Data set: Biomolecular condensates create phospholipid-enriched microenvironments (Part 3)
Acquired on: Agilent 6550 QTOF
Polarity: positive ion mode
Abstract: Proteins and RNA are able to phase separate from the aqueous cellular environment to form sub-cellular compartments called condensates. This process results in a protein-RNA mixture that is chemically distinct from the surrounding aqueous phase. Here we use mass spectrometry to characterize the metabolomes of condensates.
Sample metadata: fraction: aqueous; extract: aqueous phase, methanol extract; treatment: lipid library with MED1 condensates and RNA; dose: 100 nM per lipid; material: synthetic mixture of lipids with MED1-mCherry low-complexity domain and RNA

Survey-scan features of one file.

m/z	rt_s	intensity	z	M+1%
146.045	505	1.5e4	-	-
192.051	507	3.9e4	-	-
769.549	507	1.5e4	-	-
200.129	507	1.0e4	-	-
273.180	508	1.2e4	-	-
346.010	508	1.1e4	-	-
271.185	509	1.6e4	-	-
149.060	510	1.7e4	-	-
297.278	510	1.3e4	-	-
770.050	510	1.2e4	-	-
420.332	511	2.4e4	-	-
239.164	511	1.6e4	-	-
192.123	512	3.1e4	-	-
222.148	512	1.5e4	-	-
173.056	513	2.5e4	-	-
267.195	513	1.4e4	-	-
239.126	513	1.2e4	-	-
585.430	513	9.6e3	-	-
354.285	513	9.5e3	-	-
291.266	514	2.7e4	-	-
165.055	514	1.7e4	-	-
342.227	514	1.6e4	-	-
60.054	514	1.6e4	-	-
213.149	514	1.4e4	-	-
171.138	514	1.3e4	-	-
276.190	514	1.3e4	-	-
134.081	514	1.2e4	-	-
181.122	514	1.2e4	-	-
152.071	514	9.4e3	-	-
432.242	514	9.1e3	-	-
774.590	515	3.7e4	1	32
302.197	515	3.6e4	-	-
209.190	515	2.0e4	-	-
299.224	515	1.2e4	-	-
663.454	515	9.3e3	-	-
280.161	515	8.2e3	-	-
209.155	516	2.9e4	-	-
121.051	516	2.4e4	-	-
415.212	516	2.1e4	-	-
227.163	516	1.9e4	-	-
793.632	516	1.5e4	-	-
278.182	516	1.3e4	-	-
280.191	516	1.2e4	-	-
243.161	516	1.1e4	-	-
287.229	516	1.0e4	-	-
183.102	516	1.0e4	-	-
246.171	516	9.8e3	-	-
229.179	516	9.3e3	-	-
198.151	516	8.4e3	-	-
197.119	516	8.4e3	-	-
372.242	516	8.1e3	-	-
339.342	516	7.7e3	-	-
292.191	517	2.9e4	-	-
241.216	517	2.2e4	-	-
271.193	517	1.4e4	-	-
250.988	517	1.2e4	-	-
236.130	517	9.7e3	-	-
313.146	517	8.3e3	-	-
263.235	518	3.0e4	-	-
149.023	518	3.0e4	-	-
696.438	518	2.9e4	1	35
227.200	518	2.3e4	-	-
213.185	518	2.1e4	-	-
335.331	518	2.0e4	-	-
255.232	518	1.9e4	-	-
283.224	518	1.8e4	-	-
267.159	518	1.5e4	-	-
313.273	518	1.4e4	-	-
210.118	518	1.3e4	-	-
284.295	518	1.1e4	-	-
279.269	518	1.0e4	-	-
273.208	518	9.6e3	-	-
232.154	518	9.4e3	-	-
341.304	518	8.9e3	-	-
349.346	518	8.9e3	-	-
238.180	518	8.7e3	-	-
275.255	518	8.4e3	-	-
279.160	519	2.9e4	-	-
307.300	519	2.4e4	-	-
792.629	519	2.2e4	-	-
269.247	519	2.1e4	-	-
196.170	519	1.9e4	-	-
254.175	519	1.6e4	-	-
394.259	519	1.6e4	-	-
241.181	519	1.6e4	-	-
289.250	519	1.5e4	-	-
307.200	519	1.4e4	-	-
215.128	519	1.2e4	-	-
257.211	519	1.2e4	-	-
261.242	519	1.2e4	-	-
229.144	519	1.1e4	-	-
199.135	519	9.9e3	-	-
285.172	519	9.3e3	-	-
141.066	519	9.1e3	-	-
275.163	519	9.0e3	-	-
308.300	519	8.6e3	-	-
292.272	519	8.1e3	-	-
261.221	519	7.9e3	-	-
336.329	519	7.5e3	-	-
215.165	519	7.5e3	-	-
